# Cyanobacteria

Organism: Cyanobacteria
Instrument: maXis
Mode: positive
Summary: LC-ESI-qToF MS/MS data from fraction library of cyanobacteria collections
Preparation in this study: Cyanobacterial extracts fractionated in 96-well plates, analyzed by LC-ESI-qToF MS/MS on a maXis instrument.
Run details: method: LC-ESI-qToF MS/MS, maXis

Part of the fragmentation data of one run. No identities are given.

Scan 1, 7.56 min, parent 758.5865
[123.0221, 49]  [234.1829, 78]  [264.1912, 92]  [276.1912, 417]  [277.1955, 50]  [297.1286, 52]  [316.2243, 289]  [317.2253, 67]  [374.3068, 72]  [377.2550, 381]  [378.2600, 66]  [384.3182, 63]  [386.3009, 167]  [387.3739, 52]  [396.2935, 66]  [402.2944, 159]  [403.3019, 90]  [404.3115, 1000]  [405.2331, 50]  [405.3177, 242]  [406.3027, 58]  [407.3141, 78]  [407.3526, 50]  [408.2868, 86]  [420.2874, 64]  [494.5650, 47]  [751.9080, 47]  [756.4977, 75]

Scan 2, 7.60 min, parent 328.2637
[105.0682, 51]  [122.0945, 42]  [123.1126, 48]  [131.0863, 63]  [142.1268, 44]  [155.0849, 44]  [157.1015, 42]  [160.1245, 58]  [171.1946, 49]  [185.0981, 53]  [187.1080, 42]  [212.1951, 42]  [222.1523, 50]  [232.1679, 41]  [245.0859, 47]  [250.0904, 46]  [265.1965, 49]  [277.1356, 60]  [282.2316, 41]  [286.1134, 42]  [286.3135, 37]  [289.1954, 44]  [290.2446, 163]  [291.2501, 78]  [294.2657, 80]  [326.1245, 47]  [328.2603, 1000]

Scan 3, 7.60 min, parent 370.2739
[106.0897, 57]  [129.0706, 62]  [132.0844, 63]  [137.1317, 53]  [138.0920, 60]  [142.0625, 53]  [155.9511, 52]  [157.0965, 59]  [159.0915, 146]  [160.0745, 53]  [170.1494, 68]  [178.0616, 53]  [187.1162, 53]  [189.1253, 56]  [223.0639, 59]  [229.1150, 70]  [251.2532, 51]  [268.2606, 75]  [290.2451, 518]  [291.2428, 54]  [292.1033, 53]  [292.2457, 52]  [335.2377, 53]  [350.3404, 386]  [351.3471, 89]  [353.2594, 71]  [368.3711, 97]  [370.2719, 1000]

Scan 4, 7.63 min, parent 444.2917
[105.0732, 505]  [108.0875, 462]  [109.0726, 570]  [121.0652, 602]  [129.0637, 495]  [167.9961, 441]  [178.9923, 495]  [191.0748, 591]  [197.0708, 537]  [198.0667, 419]  [229.1481, 570]  [234.1828, 484]  [277.1388, 516]  [287.2389, 527]  [297.1654, 473]  [330.2420, 441]  [346.2332, 451]  [370.2750, 1000]  [378.2750, 462]  [383.1624, 430]  [385.1871, 451]  [398.3165, 419]  [415.0935, 441]  [424.1444, 559]  [425.3545, 441]  [427.3929, 505]  [430.3194, 484]  [442.4471, 462]

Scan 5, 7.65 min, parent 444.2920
[121.0673, 627]  [149.0278, 593]  [180.0883, 678]  [187.0860, 712]  [189.1060, 593]  [193.2005, 746]  [259.2179, 746]  [260.1673, 712]  [266.1241, 661]  [271.1674, 1000]  [295.0050, 627]  [302.2206, 932]  [309.1698, 644]  [345.2375, 593]  [348.2321, 593]  [355.2309, 865]  [367.2791, 661]  [370.2750, 644]  [377.2749, 729]  [442.2725, 830]  [442.3113, 475]

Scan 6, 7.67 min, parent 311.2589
[93.0522, 18]  [96.0870, 19]  [137.1242, 21]  [161.0246, 18]  [175.1150, 18]  [179.1413, 19]  [181.0858, 26]  [191.0007, 21]  [193.1175, 21]  [199.0312, 21]  [200.2377, 20]  [215.1011, 21]  [223.1053, 20]  [229.1569, 19]  [235.1308, 21]  [252.1243, 18]  [256.1475, 23]  [260.1255, 18]  [267.0924, 20]  [268.2712, 27]  [273.2567, 26]  [288.6977, 21]  [293.1950, 21]  [296.2926, 112]  [308.7499, 19]  [309.1387, 35]  [309.1726, 45]  [311.2545, 1000]

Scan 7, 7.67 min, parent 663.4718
[121.0607, 72]  [149.1007, 78]  [161.0145, 103]  [175.9588, 87]  [231.1376, 80]  [251.1613, 74]  [263.1283, 137]  [268.2668, 219]  [291.1954, 72]  [319.2298, 118]  [335.2482, 76]  [350.2069, 99]  [362.3020, 74]  [376.3166, 101]  [377.2567, 418]  [378.2574, 183]  [380.1991, 74]  [386.3110, 83]  [389.2677, 74]  [398.3051, 130]  [399.3061, 98]  [413.2056, 74]  [440.1721, 80]  [519.3010, 74]  [648.0782, 89]  [661.3955, 137]  [661.4622, 107]  [663.4655, 1000]

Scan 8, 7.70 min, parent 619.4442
[134.0766, 427]  [144.0787, 1000]  [158.9626, 445]  [159.0931, 355]  [192.9374, 336]  [199.0338, 373]  [263.1868, 427]  [265.1504, 382]  [268.2675, 527]  [271.1504, 564]  [274.1707, 345]  [277.1779, 355]  [278.1795, 436]  [282.2374, 336]  [290.2074, 373]  [295.1002, 355]  [302.2200, 518]  [311.2585, 455]  [329.2003, 345]  [345.1555, 427]  [349.3056, 400]  [356.2542, 345]  [360.2293, 409]  [378.2606, 382]  [389.2357, 445]  [413.6744, 345]  [525.1539, 509]  [540.2299, 355]

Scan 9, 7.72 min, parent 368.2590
[95.0848, 29]  [103.0307, 27]  [107.0861, 26]  [113.0957, 25]  [139.0338, 46]  [159.0944, 28]  [171.0069, 31]  [175.1518, 26]  [182.1506, 27]  [199.1463, 28]  [213.0799, 25]  [220.1067, 28]  [268.2657, 41]  [269.2607, 38]  [270.3123, 28]  [290.2442, 382]  [291.2470, 84]  [325.2168, 28]  [336.3202, 27]  [350.2738, 27]  [350.3436, 128]  [351.3455, 41]  [353.2531, 33]  [353.7129, 29]  [365.2083, 26]  [365.3248, 33]  [366.2480, 27]  [368.2539, 1000]

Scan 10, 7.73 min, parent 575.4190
[105.0670, 639]  [123.1124, 590]  [125.0612, 606]  [135.0002, 590]  [161.1359, 492]  [187.1485, 672]  [207.1084, 689]  [209.0722, 803]  [259.1087, 787]  [259.1600, 639]  [265.1571, 1000]  [291.1986, 754]  [307.2443, 770]  [311.2564, 639]  [349.2316, 590]  [362.1626, 705]  [379.2487, 623]  [379.3068, 705]  [411.1769, 590]  [441.8438, 705]  [573.3619, 623]

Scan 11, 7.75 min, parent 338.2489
[131.0841, 41]  [133.0672, 40]  [135.0606, 40]  [148.8483, 34]  [197.0179, 36]  [247.1249, 45]  [268.2325, 39]  [269.1362, 39]  [269.1754, 44]  [306.2829, 41]  [311.1718, 36]  [336.2846, 80]  [336.3222, 32]  [338.2449, 1000]

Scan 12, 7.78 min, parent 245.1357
[129.0732, 82]  [135.0511, 120]  [149.0308, 54]  [152.0537, 51]  [154.0484, 59]  [162.0472, 64]  [168.0482, 61]  [175.0525, 56]  [182.0622, 62]  [185.1317, 54]  [187.1956, 64]  [187.9998, 57]  [188.0808, 257]  [189.0765, 70]  [194.0681, 126]  [194.1047, 50]  [201.0476, 57]  [203.1300, 59]  [206.0966, 56]  [211.0318, 56]  [218.0544, 59]  [221.1454, 76]  [226.1338, 71]  [235.0889, 48]  [243.1294, 41]  [243.1740, 65]  [245.1332, 1000]

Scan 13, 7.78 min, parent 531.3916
[106.0695, 69]  [128.1049, 88]  [138.9724, 103]  [145.0966, 65]  [145.1134, 90]  [194.9341, 58]  [200.9686, 76]  [216.1131, 66]  [249.1602, 79]  [263.1269, 85]  [267.1194, 71]  [268.2718, 39]  [281.2434, 66]  [302.2286, 62]  [304.1138, 101]  [325.1556, 73]  [336.2159, 55]  [338.2481, 84]  [365.2881, 65]  [403.2745, 55]  [414.3287, 65]  [494.2808, 71]  [511.3961, 63]  [529.2743, 69]  [529.3842, 63]  [531.3885, 1000]

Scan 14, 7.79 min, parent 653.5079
[336.2950, 51]  [338.2454, 1000]  [339.2496, 363]  [386.3040, 124]  [387.3061, 62]

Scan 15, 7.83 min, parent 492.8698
[105.0692, 42]  [178.1108, 44]  [186.8794, 43]  [215.1189, 49]  [250.1414, 63]  [288.1674, 40]  [333.2292, 42]  [335.2358, 1000]  [335.7373, 997]  [336.2383, 74]  [336.7429, 91]  [337.2362, 62]  [338.2467, 82]  [354.2128, 55]  [355.2108, 49]  [355.7492, 40]  [372.2211, 99]  [392.2230, 44]  [476.8166, 52]  [492.8651, 492]

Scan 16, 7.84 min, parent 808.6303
[335.2368, 1000]  [335.7378, 361]  [336.2386, 135]  [337.2344, 41]  [492.8640, 244]  [493.3662, 165]  [493.8685, 69]  [650.4935, 224]  [650.9932, 254]  [651.4977, 92]

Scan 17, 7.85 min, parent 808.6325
[335.2368, 1000]  [335.7380, 516]  [336.2395, 146]  [492.8654, 306]  [493.3668, 221]  [493.8668, 69]  [650.4925, 259]  [650.9944, 295]  [651.4966, 127]  [651.9965, 55]

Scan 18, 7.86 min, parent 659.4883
[338.2450, 370]  [339.2471, 1000]  [340.2519, 659]  [341.2538, 156]  [343.2221, 88]  [345.2367, 49]  [347.1949, 526]  [348.1970, 97]  [500.8489, 54]  [501.3582, 51]  [501.8575, 43]  [502.3501, 51]

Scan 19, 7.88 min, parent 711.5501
[338.2448, 598]  [339.2490, 142]  [392.3138, 106]  [393.3162, 61]  [396.2874, 1000]  [397.2897, 277]  [398.2964, 58]

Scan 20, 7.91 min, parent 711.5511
[262.1772, 104]  [263.1804, 107]  [338.2448, 604]  [339.2465, 151]  [341.1766, 50]  [392.3129, 208]  [393.3125, 112]  [396.2869, 1000]  [397.2899, 435]  [398.2936, 51]

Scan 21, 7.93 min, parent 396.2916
[103.0491, 53]  [121.0647, 102]  [156.1456, 61]  [165.1600, 65]  [200.1507, 73]  [202.1577, 62]  [217.1203, 62]  [220.1367, 64]  [231.0774, 64]  [243.2112, 71]  [247.0557, 68]  [262.1715, 64]  [263.1853, 58]  [264.1755, 50]  [276.1977, 53]  [282.1747, 59]  [282.2884, 55]  [288.1944, 91]  [290.1236, 62]  [316.2651, 59]  [317.1866, 58]  [335.2633, 62]  [355.2462, 59]  [393.3192, 53]  [394.2675, 59]  [394.3030, 70]  [394.3860, 73]  [396.2873, 1000]

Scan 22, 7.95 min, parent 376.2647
[103.0521, 26]  [113.0918, 27]  [121.0639, 158]  [122.0666, 26]  [123.0663, 27]  [138.0900, 130]  [139.0942, 29]  [161.1361, 27]  [315.1977, 31]  [338.2464, 34]  [374.2190, 33]  [374.3049, 632]  [376.2617, 1000]

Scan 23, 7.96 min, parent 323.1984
[91.0531, 57]  [131.0841, 61]  [136.9500, 76]  [157.1390, 51]  [195.1311, 72]  [213.2054, 48]  [215.0635, 53]  [250.1598, 80]  [279.2238, 51]  [282.2742, 54]  [283.2792, 118]  [285.1784, 57]  [301.2477, 69]  [304.2416, 51]  [310.2612, 93]  [310.7471, 62]  [319.2588, 62]  [320.2450, 90]  [321.1763, 79]  [321.2548, 287]  [323.1953, 1000]

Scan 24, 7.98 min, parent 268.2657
[93.0697, 41]  [111.0794, 39]  [117.0930, 59]  [142.1224, 46]  [156.1476, 51]  [167.9730, 55]  [177.1598, 62]  [178.1679, 74]  [179.1655, 44]  [181.1654, 57]  [191.1811, 50]  [196.1744, 49]  [198.1789, 42]  [200.1966, 77]  [201.1939, 44]  [205.0032, 57]  [206.1990, 44]  [212.1992, 58]  [222.1197, 54]  [223.2127, 41]  [229.2160, 156]  [238.2114, 53]  [241.2314, 50]  [247.2264, 54]  [268.2617, 1000]

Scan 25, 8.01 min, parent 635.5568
[105.0681, 196]  [106.0723, 67]  [122.0948, 226]  [148.0740, 91]  [184.1666, 50]  [191.1775, 72]  [204.1358, 46]  [215.1830, 65]  [232.1632, 53]  [233.1727, 55]  [260.1979, 52]  [282.2779, 663]  [283.2797, 287]  [316.2636, 1000]  [317.2654, 533]  [318.2693, 112]  [319.2222, 81]  [319.2656, 71]  [320.2449, 66]  [320.2917, 116]  [323.1922, 188]  [338.2463, 60]  [353.2026, 53]  [354.2103, 58]  [354.2800, 491]  [355.2814, 102]  [356.2868, 64]  [633.4200, 100]

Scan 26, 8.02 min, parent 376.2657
[121.0643, 42]  [138.0897, 31]  [316.2631, 12]  [338.2385, 22]  [374.2165, 15]  [374.3049, 257]  [376.2617, 1000]

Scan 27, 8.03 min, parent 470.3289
[152.9458, 64]  [180.0510, 76]  [189.0815, 62]  [193.0541, 61]  [225.1257, 85]  [256.0650, 78]  [260.0744, 76]  [302.1793, 71]  [305.2095, 47]  [374.2966, 69]  [378.2732, 64]  [404.7896, 90]  [410.3305, 62]  [421.2801, 66]  [424.2735, 59]  [426.2615, 49]  [450.4289, 62]  [455.3549, 80]  [467.3011, 101]  [467.5421, 92]  [468.3146, 61]  [468.5386, 90]  [470.3243, 1000]

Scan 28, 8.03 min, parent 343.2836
[304.2596, 1000]  [305.2636, 182]  [341.1571, 44]  [343.2794, 328]

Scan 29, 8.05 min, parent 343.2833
[273.1792, 49]  [304.2619, 1000]  [305.2636, 210]  [340.2472, 43]  [343.2791, 443]

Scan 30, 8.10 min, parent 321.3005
[106.0775, 248]  [119.0852, 314]  [121.0989, 341]  [122.1041, 283]  [133.1074, 252]  [135.0791, 438]  [135.1192, 447]  [145.0916, 261]  [149.1312, 544]  [156.1388, 513]  [170.1518, 792]  [182.1490, 336]  [184.1693, 314]  [191.1776, 628]  [196.1677, 341]  [212.1995, 376]  [213.2083, 332]  [215.1749, 354]  [224.1937, 288]  [226.2181, 345]  [233.1913, 819]  [234.1922, 274]  [250.2165, 411]  [253.2258, 235]  [264.2479, 257]  [319.2220, 354]  [319.2748, 1000]  [321.2975, 442]

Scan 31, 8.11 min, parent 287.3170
[139.1740, 552]  [171.1609, 517]  [184.1199, 506]  [201.0952, 678]  [244.2549, 471]  [258.1268, 437]  [268.3048, 414]  [269.1004, 414]  [277.1524, 690]  [283.2826, 678]  [284.2772, 368]  [285.2842, 1000]

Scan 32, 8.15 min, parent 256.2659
[102.0897, 55]  [112.9331, 46]  [114.0888, 45]  [139.1083, 43]  [157.0817, 58]  [178.0936, 63]  [195.0644, 40]  [219.2106, 41]  [224.2011, 47]  [243.1426, 40]  [254.2023, 46]  [254.2499, 40]  [256.2623, 1000]

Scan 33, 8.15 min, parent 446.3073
[71.9837, 60]  [105.0733, 56]  [162.0976, 76]  [189.1364, 91]  [211.0632, 54]  [256.0907, 69]  [282.1214, 54]  [310.7367, 71]  [338.2466, 165]  [342.2308, 69]  [356.2413, 66]  [366.2315, 57]  [376.2711, 59]  [379.9981, 54]  [399.1953, 65]  [400.2025, 60]  [402.2057, 71]  [405.1144, 53]  [409.3075, 60]  [426.3983, 79]  [444.3285, 71]  [444.4552, 74]  [446.3027, 1000]

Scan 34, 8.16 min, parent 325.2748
[119.0908, 174]  [129.0571, 170]  [139.0520, 181]  [180.1286, 147]  [223.1919, 143]  [229.0549, 181]  [271.1744, 162]  [277.1391, 143]  [282.2734, 131]  [285.2188, 174]  [285.2793, 162]  [294.2232, 158]  [303.2392, 266]  [303.7177, 170]  [304.1862, 135]  [319.2531, 162]  [323.1949, 1000]  [323.2297, 193]  [323.3416, 313]

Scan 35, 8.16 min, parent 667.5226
[105.0652, 70]  [109.1039, 118]  [147.1221, 75]  [169.1048, 70]  [223.2247, 89]  [278.7750, 72]  [308.2961, 76]  [316.2614, 168]  [323.1923, 154]  [333.2221, 72]  [338.2452, 661]  [339.2519, 255]  [340.2466, 101]  [346.9154, 69]  [347.1898, 73]  [352.2218, 238]  [352.2618, 1000]  [353.2647, 217]  [354.2815, 136]  [384.2761, 67]  [387.1375, 102]  [388.3183, 128]  [400.3374, 67]  [507.2404, 79]  [535.3347, 76]  [593.2908, 90]  [652.5156, 67]  [665.4207, 95]

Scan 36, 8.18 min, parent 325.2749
[123.1193, 246]  [159.1086, 221]  [181.0165, 205]  [282.2762, 174]  [286.3071, 169]  [294.2777, 333]  [305.2422, 195]  [310.3086, 231]  [319.1641, 246]  [323.1933, 1000]

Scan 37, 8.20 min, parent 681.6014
[88.8783, 104]  [121.0617, 208]  [135.0767, 80]  [169.0969, 80]  [184.1711, 90]  [186.0776, 94]  [203.1323, 92]  [282.2772, 1000]  [283.2795, 315]  [302.2174, 104]  [304.2518, 82]  [319.2386, 80]  [338.2339, 142]  [363.0918, 80]  [363.2789, 80]  [371.2493, 94]  [377.2597, 80]  [378.3291, 86]  [395.2085, 88]  [396.2934, 198]  [400.3178, 229]  [401.2535, 86]  [401.3217, 190]  [409.1621, 90]  [489.2523, 82]  [649.2652, 86]  [677.4944, 114]  [678.4750, 325]

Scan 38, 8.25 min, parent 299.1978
[108.0918, 31]  [121.1026, 26]  [135.1162, 24]  [137.0922, 29]  [138.1336, 29]  [143.0821, 24]  [149.1303, 38]  [154.1334, 58]  [165.1656, 24]  [182.1646, 28]  [193.2010, 26]  [218.9986, 24]  [219.2039, 40]  [220.2125, 54]  [220.9321, 23]  [237.2155, 87]  [238.2229, 67]  [255.2299, 44]  [256.2336, 55]  [257.1462, 37]  [258.2773, 24]  [281.3132, 28]  [284.2954, 28]  [296.2926, 82]  [297.1393, 24]  [297.1942, 48]  [297.2968, 89]  [299.1953, 1000]

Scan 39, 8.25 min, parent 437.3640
[102.1279, 29]  [107.9677, 25]  [123.0797, 30]  [149.1254, 30]  [167.1025, 31]  [215.0462, 27]  [308.1565, 28]  [309.1811, 40]  [325.2306, 36]  [331.2344, 26]  [338.2449, 226]  [339.2497, 32]  [340.7782, 24]  [346.2524, 28]  [350.1707, 36]  [362.3153, 30]  [377.2796, 25]  [396.3297, 27]  [422.3150, 33]  [435.2612, 25]  [435.3021, 21]  [435.3802, 25]  [437.3584, 1000]

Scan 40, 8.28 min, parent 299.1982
[97.0984, 81]  [108.0854, 58]  [132.0840, 66]  [135.1160, 77]  [141.1201, 63]  [143.1051, 63]  [147.1098, 67]  [149.1324, 54]  [163.1488, 56]  [164.1529, 53]  [195.1699, 58]  [199.1635, 63]  [203.1805, 53]  [213.0832, 64]  [219.2074, 91]  [220.2128, 53]  [221.2158, 54]  [237.1159, 56]  [237.2201, 103]  [238.2283, 58]  [255.2290, 70]  [255.2566, 60]  [256.2328, 76]  [257.2320, 61]  [297.1319, 60]  [297.2349, 61]  [297.2960, 184]  [299.1950, 1000]

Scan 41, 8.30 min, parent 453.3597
[97.0612, 83]  [113.0224, 81]  [136.0709, 81]  [143.0775, 95]  [159.0910, 130]  [159.1186, 93]  [176.0964, 97]  [211.1989, 92]  [213.1035, 90]  [279.1537, 86]  [303.8770, 107]  [304.2831, 88]  [308.2291, 86]  [311.2199, 139]  [323.2192, 246]  [325.2348, 113]  [326.2021, 85]  [337.2333, 215]  [338.2435, 252]  [339.2456, 121]  [394.1725, 86]  [405.2575, 81]  [407.2079, 92]  [435.3412, 113]  [436.3504, 88]  [450.2426, 134]  [451.3301, 116]  [453.3537, 1000]

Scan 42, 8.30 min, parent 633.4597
[105.0712, 90]  [140.9570, 79]  [147.0447, 86]  [218.1506, 82]  [233.1740, 84]  [273.2462, 79]  [278.1670, 96]  [282.2683, 73]  [299.1974, 122]  [304.2519, 112]  [305.2525, 73]  [311.1962, 73]  [316.2611, 1000]  [317.2639, 316]  [318.2693, 148]  [338.2459, 296]  [348.2881, 96]  [349.2210, 79]  [350.2991, 120]  [351.2249, 94]  [351.2807, 114]  [352.2648, 200]  [354.2902, 86]  [383.1625, 110]  [399.2427, 96]  [430.9018, 129]  [497.1320, 103]  [633.4545, 678]

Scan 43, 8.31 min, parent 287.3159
[97.9613, 51]  [102.0614, 49]  [151.0368, 53]  [161.1309, 51]  [164.0953, 82]  [181.1289, 62]  [185.0338, 58]  [214.2120, 50]  [215.2171, 95]  [241.7664, 55]  [255.7371, 50]  [268.2999, 72]  [284.2918, 131]  [285.2964, 1000]  [285.3396, 55]

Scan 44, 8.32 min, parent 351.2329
[98.9724, 47]  [105.0660, 43]  [122.1053, 51]  [133.1014, 47]  [139.0371, 53]  [139.1127, 69]  [143.1702, 51]  [151.0244, 69]  [154.9979, 50]  [157.0215, 48]  [165.1230, 50]  [178.9655, 43]  [194.0508, 54]  [210.1847, 55]  [231.0590, 56]  [263.1001, 53]  [280.1819, 44]  [285.1712, 48]  [289.2221, 58]  [303.1725, 48]  [311.1493, 83]  [316.2599, 80]  [323.1119, 44]  [327.1617, 81]  [336.2585, 69]  [349.1972, 77]  [349.2722, 49]  [351.2287, 1000]

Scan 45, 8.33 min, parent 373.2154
[95.0851, 56]  [109.1001, 36]  [121.0654, 107]  [133.1037, 65]  [135.1228, 56]  [138.0895, 91]  [155.1119, 65]  [159.1134, 51]  [161.0954, 54]  [173.0300, 56]  [174.9228, 47]  [202.1263, 45]  [205.0029, 50]  [206.1187, 49]  [211.2392, 46]  [223.0994, 45]  [293.1714, 39]  [311.1895, 51]  [317.1776, 41]  [337.3177, 55]  [353.3672, 32]  [360.2602, 50]  [371.1812, 50]  [371.2596, 32]  [371.2753, 40]  [371.2994, 47]  [373.2118, 1000]

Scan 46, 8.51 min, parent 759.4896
[133.9825, 76]  [170.1545, 82]  [203.1153, 146]  [220.9288, 95]  [256.1128, 80]  [288.9145, 82]  [293.1826, 74]  [326.1455, 68]  [357.2898, 76]  [377.2326, 80]  [378.2771, 99]  [379.2881, 95]  [380.2966, 89]  [405.2849, 146]  [405.3184, 74]  [406.2887, 76]  [407.3645, 101]  [428.2946, 74]  [430.1543, 93]  [448.3107, 76]  [459.2792, 86]  [466.5142, 86]  [584.3170, 137]  [686.2252, 103]  [689.1387, 51]  [690.5648, 76]  [759.4793, 1000]

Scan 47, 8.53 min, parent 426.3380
[121.0562, 677]  [122.0656, 726]  [122.1008, 597]  [128.0503, 985]  [138.0840, 677]  [145.0456, 629]  [147.0733, 774]  [172.9723, 839]  [191.1806, 629]  [197.0732, 1000]  [200.0292, 629]  [208.1810, 662]  [220.9283, 823]  [288.9228, 904]  [289.1305, 613]  [303.2698, 677]  [331.2187, 823]  [343.1288, 677]  [349.2538, 662]  [351.2898, 758]  [357.1499, 726]  [358.3056, 839]  [367.2062, 774]  [391.1467, 694]  [407.3107, 629]  [415.2793, 742]  [423.3092, 629]  [424.3178, 968]

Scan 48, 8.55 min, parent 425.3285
[97.0219, 489]  [98.0335, 589]  [113.0174, 411]  [122.0701, 467]  [127.0366, 400]  [128.0482, 511]  [133.0991, 422]  [138.1355, 700]  [139.0986, 456]  [153.0909, 567]  [155.1045, 500]  [157.0439, 611]  [184.0710, 556]  [198.0833, 411]  [226.0551, 511]  [262.1711, 444]  [303.2664, 1000]  [319.1920, 400]  [337.1938, 400]  [338.2285, 433]  [347.2818, 478]  [357.2405, 400]  [369.2498, 478]  [385.3391, 422]  [390.3405, 533]  [406.3524, 411]  [422.2629, 467]  [423.3045, 822]

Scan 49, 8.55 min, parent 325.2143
[94.0706, 59]  [151.1173, 46]  [199.1380, 46]  [212.1746, 69]  [218.1447, 64]  [246.2430, 52]  [249.1341, 50]  [249.1718, 55]  [286.3098, 46]  [287.3061, 47]  [294.2758, 47]  [322.3080, 44]  [323.2151, 56]  [323.3051, 67]  [323.3333, 68]  [325.2101, 1000]

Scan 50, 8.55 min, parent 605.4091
[279.1537, 49]  [306.1778, 56]  [322.3060, 40]  [325.2078, 1000]  [326.2140, 267]  [327.2208, 65]  [338.2541, 67]  [339.1516, 43]  [342.2374, 42]  [376.3205, 40]  [388.7260, 49]  [519.2966, 40]  [542.3598, 51]  [559.3568, 87]  [603.4045, 89]  [605.4018, 368]

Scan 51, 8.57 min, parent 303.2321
[107.0864, 28]  [131.0795, 30]  [135.0768, 28]  [147.1145, 30]  [149.0937, 30]  [163.1407, 51]  [165.0171, 26]  [169.1022, 32]  [173.0068, 25]  [179.1043, 35]  [191.1783, 25]  [196.2253, 30]  [203.1750, 38]  [207.1323, 27]  [217.1673, 27]  [225.2244, 33]  [235.1312, 31]  [237.1253, 25]  [246.2278, 27]  [255.0883, 27]  [263.1909, 25]  [275.1513, 25]  [277.2981, 33]  [281.0259, 25]  [288.2486, 26]  [300.8870, 36]  [301.1770, 29]  [303.2295, 1000]
